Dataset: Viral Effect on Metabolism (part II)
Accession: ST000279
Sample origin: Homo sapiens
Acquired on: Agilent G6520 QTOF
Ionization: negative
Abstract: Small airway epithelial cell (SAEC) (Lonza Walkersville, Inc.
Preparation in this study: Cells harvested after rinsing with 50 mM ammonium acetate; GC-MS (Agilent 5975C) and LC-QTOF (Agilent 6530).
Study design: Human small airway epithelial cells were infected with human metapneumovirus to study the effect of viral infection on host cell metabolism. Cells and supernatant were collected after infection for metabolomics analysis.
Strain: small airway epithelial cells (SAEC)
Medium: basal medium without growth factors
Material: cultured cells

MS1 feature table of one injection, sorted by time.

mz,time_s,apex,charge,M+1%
269.248,1897,1.1e3,-,-
186.974,1898,1.7e3,-,-
195.039,1898,1.2e3,-,-
480.969,1899,1.4e3,-,-
644.959,1900,2.0e3,-,-
183.010,1901,1.2e3,-,-
271.024,1902,2.0e3,-,-
210.927,1902,1.5e3,-,-
237.091,1903,1.2e3,-,-
220.065,1905,1.9e3,-,-
352.036,1907,2.0e3,-,-
269.043,1909,1.4e3,-,-
277.054,1909,1.1e3,-,-
254.021,1910,1.5e3,-,-
365.254,1910,1.2e3,-,-
383.120,1914,1.2e3,-,-
194.937,1915,1.7e3,-,-
434.291,1916,1.2e3,-,-
287.101,1916,1.2e3,-,-
297.029,1917,1.1e3,-,-
210.923,1918,1.4e3,-,-
334.141,1919,1.3e3,-,-
365.258,1919,1.3e3,-,-
448.268,1920,1.3e3,-,-
461.291,1920,1.3e3,-,-
263.102,1920,1.2e3,-,-
269.248,1921,2.1e3,-,-
199.170,1921,1.5e3,-,-
255.378,1921,1.4e3,-,-
984.995,1921,1.3e3,-,-
183.007,1921,1.3e3,-,-
347.012,1921,1.2e3,-,-
257.238,1921,1.2e3,-,-
279.233,1921,1.2e3,-,-
195.043,1921,1.2e3,-,-
882.997,1921,1.1e3,-,-
261.125,1921,1.1e3,-,-
211.064,1922,2.2e3,-,-
186.976,1924,1.1e3,-,-
176.983,1924,1.1e3,-,-
254.022,1926,1.1e3,-,-
194.059,1927,1.2e3,-,-
269.046,1928,1.2e3,-,-
365.260,1931,1.2e3,-,-
276.048,1932,1.1e3,-,-
195.038,1934,1.1e3,-,-
361.188,1934,1.1e3,-,-
327.015,1935,2.3e3,-,-
262.074,1936,1.9e3,-,-
210.927,1937,1.2e3,-,-
269.043,1938,1.2e3,-,-
248.050,1940,1.8e3,-,-
258.920,1940,1.5e3,-,-
344.997,1941,1.3e3,-,-
263.101,1941,1.3e3,-,-
269.247,1944,1.5e3,-,-
194.985,1944,1.3e3,-,-
220.065,1945,1.7e3,-,-
352.089,1945,1.1e3,-,-
271.018,1946,1.9e3,-,-
286.047,1946,1.5e3,-,-
194.989,1946,1.1e3,-,-
448.266,1947,1.1e3,-,-
461.294,1948,1.1e3,-,-
327.016,1949,2.4e3,1,18
156.953,1949,1.2e3,-,-
195.044,1949,1.1e3,-,-
430.976,1951,1.6e3,-,-
271.023,1953,1.9e3,-,-
434.286,1954,1.3e3,-,-
286.913,1955,1.4e3,-,-
276.051,1955,1.1e3,-,-
293.176,1956,1.2e3,-,-
258.922,1957,1.3e3,-,-
383.118,1957,1.1e3,-,-
330.984,1958,2.8e3,-,-
156.948,1958,1.3e3,-,-
195.039,1958,1.1e3,-,-
326.022,1959,1.1e3,-,-
263.103,1960,1.2e3,-,-
334.143,1961,1.4e3,-,-
269.248,1961,1.3e3,-,-
318.150,1965,1.4e3,-,-
286.102,1967,2.7e3,-,-
116.999,1967,1.3e3,-,-
237.091,1968,1.3e3,-,-
423.096,1968,1.1e3,-,-
402.994,1969,1.3e3,-,-
448.262,1970,1.5e3,-,-
263.042,1971,3.2e3,-,-
210.927,1971,1.3e3,-,-
291.101,1972,1.9e3,-,-
286.909,1972,1.2e3,-,-
237.092,1973,1.2e3,-,-
261.125,1973,1.1e3,-,-
397.136,1974,1.2e3,-,-
316.063,1975,1.4e3,-,-
194.986,1975,1.2e3,-,-
461.288,1975,1.1e3,-,-
234.048,1976,1.6e3,-,-
